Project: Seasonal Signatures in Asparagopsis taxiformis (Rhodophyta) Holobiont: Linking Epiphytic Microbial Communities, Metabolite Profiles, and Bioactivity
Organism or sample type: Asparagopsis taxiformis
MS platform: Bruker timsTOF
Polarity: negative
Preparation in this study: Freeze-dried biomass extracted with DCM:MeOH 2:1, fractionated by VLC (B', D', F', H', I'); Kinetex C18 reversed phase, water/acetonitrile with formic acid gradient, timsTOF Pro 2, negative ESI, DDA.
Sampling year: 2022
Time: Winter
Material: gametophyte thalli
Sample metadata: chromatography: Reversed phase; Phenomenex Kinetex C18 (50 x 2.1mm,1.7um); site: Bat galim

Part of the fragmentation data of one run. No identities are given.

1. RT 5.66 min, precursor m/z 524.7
452.7 (100), 126.9 (93), 282.9 (77), 442.8 (60), 362.8 (54), 334.8 (44), 248.8 (40), 444.8 (39)

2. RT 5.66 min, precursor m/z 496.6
126.9 (100)

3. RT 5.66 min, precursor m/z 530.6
250.8 (100), 252.8 (58), 126.9 (38), 248.8 (29), 251.8 (9), 248.7 (8)

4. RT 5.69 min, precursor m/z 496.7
126.9 (100), 182.8 (17)

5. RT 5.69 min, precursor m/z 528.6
250.8 (100), 126.9 (62), 252.8 (39), 248.8 (37), 368.7 (27), 364.8 (10), 370.7 (9)

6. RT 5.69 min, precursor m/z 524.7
126.9 (100), 452.7 (66), 351.0 (51), 362.8 (42), 444.8 (42)

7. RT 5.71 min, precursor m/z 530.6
250.8 (100), 252.8 (71), 248.8 (34), 370.7 (15), 126.9 (10), 254.8 (10), 372.7 (8), 530.6 (5)

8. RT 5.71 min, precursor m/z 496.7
126.9 (100)

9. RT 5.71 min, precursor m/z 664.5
126.9 (100), 424.7 (73), 503.6 (33), 420.7 (28)

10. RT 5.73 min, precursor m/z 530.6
250.8 (100), 252.8 (76), 248.8 (32), 126.9 (17), 370.7 (12), 372.7 (10), 254.7 (7), 330.7 (7), 368.7 (4), 332.7 (4)

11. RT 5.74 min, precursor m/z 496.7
126.9 (100), 109.1 (18)

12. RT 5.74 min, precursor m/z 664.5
424.7 (100), 422.7 (73), 126.9 (65), 506.7 (32), 362.8 (31)

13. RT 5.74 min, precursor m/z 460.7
126.9 (100)

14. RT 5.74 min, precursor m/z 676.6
126.9 (100), 338.9 (20), 230.8 (20)

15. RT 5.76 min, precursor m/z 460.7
126.9 (100), 318.8 (78)

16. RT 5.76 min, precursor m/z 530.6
250.8 (100), 252.8 (36), 372.7 (19), 248.8 (13), 126.9 (13), 250.9 (7)

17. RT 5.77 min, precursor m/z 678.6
126.9 (100), 290.8 (41), 343.9 (38)

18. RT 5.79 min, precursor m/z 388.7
266.8 (100), 388.8 (79), 388.7 (70)

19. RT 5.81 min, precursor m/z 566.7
126.9 (100), 374.8 (51), 404.7 (35), 283.1 (25), 402.7 (24)

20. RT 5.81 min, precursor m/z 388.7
168.1 (100), 310.8 (87)

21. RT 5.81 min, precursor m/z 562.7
126.9 (100), 372.8 (70), 374.8 (33)

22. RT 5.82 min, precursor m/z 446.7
126.9 (100), 160.8 (7), 158.8 (6), 105.6 (4)

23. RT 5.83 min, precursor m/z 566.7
126.9 (100), 374.8 (48), 182.8 (32), 374.8 (31)

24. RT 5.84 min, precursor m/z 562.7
126.9 (100), 372.8 (53), 374.7 (44), 402.8 (33)

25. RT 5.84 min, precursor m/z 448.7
126.9 (100), 160.8 (4), 158.8 (4), 370.7 (3)

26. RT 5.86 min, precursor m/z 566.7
126.9 (100), 402.7 (20), 404.8 (15), 286.7 (14)

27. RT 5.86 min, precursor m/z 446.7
126.9 (100)

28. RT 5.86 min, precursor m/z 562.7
372.7 (100), 126.9 (81), 400.7 (71), 182.8 (43), 530.0 (36)

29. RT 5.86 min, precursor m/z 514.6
126.9 (100), 308.8 (16), 262.8 (15), 264.8 (13), 306.8 (11)

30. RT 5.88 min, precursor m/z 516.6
126.9 (100), 264.8 (19), 266.8 (8)

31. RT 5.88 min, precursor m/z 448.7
126.9 (100), 158.8 (7), 160.8 (6), 170.8 (4), 162.8 (3)

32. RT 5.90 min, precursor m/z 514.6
126.9 (100), 308.8 (28), 264.8 (16), 389.7 (12)

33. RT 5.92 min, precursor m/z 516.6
126.9 (100), 308.8 (11), 310.8 (8), 240.8 (6), 389.7 (6)

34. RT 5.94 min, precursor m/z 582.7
248.9 (100), 126.9 (75), 252.7 (36), 127.0 (34), 176.9 (31)

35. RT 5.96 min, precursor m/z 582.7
126.9 (100), 248.9 (65), 158.8 (43), 176.7 (33)

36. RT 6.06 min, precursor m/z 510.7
126.9 (100), 430.7 (41), 308.8 (35)

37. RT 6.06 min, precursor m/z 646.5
126.9 (100), 330.8 (42), 250.8 (37), 332.8 (26), 394.7 (22), 252.8 (21), 316.8 (20), 314.8 (16), 284.7 (16), 484.7 (16), 488.6 (15), 378.7 (15), 518.7 (14), 396.7 (13), 198.9 (13), 392.7 (12), 644.5 (12), 268.8 (12), 440.7 (12)

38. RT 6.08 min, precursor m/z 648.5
126.9 (100), 332.8 (67), 252.8 (66), 316.8 (42), 314.8 (29), 330.8 (23), 250.8 (21), 254.7 (21), 331.8 (18), 394.7 (17), 392.7 (16), 121.0 (15), 284.7 (15), 214.8 (15), 396.7 (15), 440.7 (15), 268.8 (13), 648.5 (13), 211.9 (11), 361.8 (10), 442.7 (9), 378.7 (9), 248.8 (9), 441.8 (9)

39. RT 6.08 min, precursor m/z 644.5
126.9 (100), 250.8 (56), 314.8 (48), 394.7 (46), 392.7 (28), 358.8 (22), 316.8 (18), 315.8 (17), 121.0 (16), 286.7 (16), 456.7 (14), 486.7 (13)

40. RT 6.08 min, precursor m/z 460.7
126.9 (100)

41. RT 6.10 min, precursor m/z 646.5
126.9 (100), 394.7 (54), 392.7 (23), 332.8 (20), 314.8 (20), 250.8 (19), 316.8 (19), 486.6 (16), 396.7 (15), 252.8 (14), 440.7 (13), 268.8 (13), 248.8 (11), 212.2 (11), 286.7 (11), 121.0 (9), 284.7 (8), 284.7 (7), 322.7 (7), 646.5 (7), 264.8 (7), 488.6 (7), 394.7 (7), 484.7 (6)

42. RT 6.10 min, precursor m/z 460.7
126.9 (100)

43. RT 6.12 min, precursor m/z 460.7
126.9 (100)

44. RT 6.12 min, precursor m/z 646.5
126.9 (100), 316.8 (56), 314.8 (55), 394.7 (46), 250.8 (41), 252.7 (30), 488.7 (23), 330.8 (23), 286.7 (17), 322.7 (16), 332.8 (15), 252.8 (14), 380.7 (14), 376.7 (13), 392.7 (12)

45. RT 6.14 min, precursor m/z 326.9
172.8 (100)

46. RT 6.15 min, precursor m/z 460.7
126.9 (100)

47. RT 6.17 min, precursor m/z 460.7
126.9 (100)

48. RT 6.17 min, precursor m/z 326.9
184.8 (100)

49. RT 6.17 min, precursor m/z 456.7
126.9 (100)

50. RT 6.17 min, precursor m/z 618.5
126.9 (100), 127.0 (13), 305.1 (12), 378.7 (12)

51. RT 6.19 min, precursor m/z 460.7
126.9 (100)
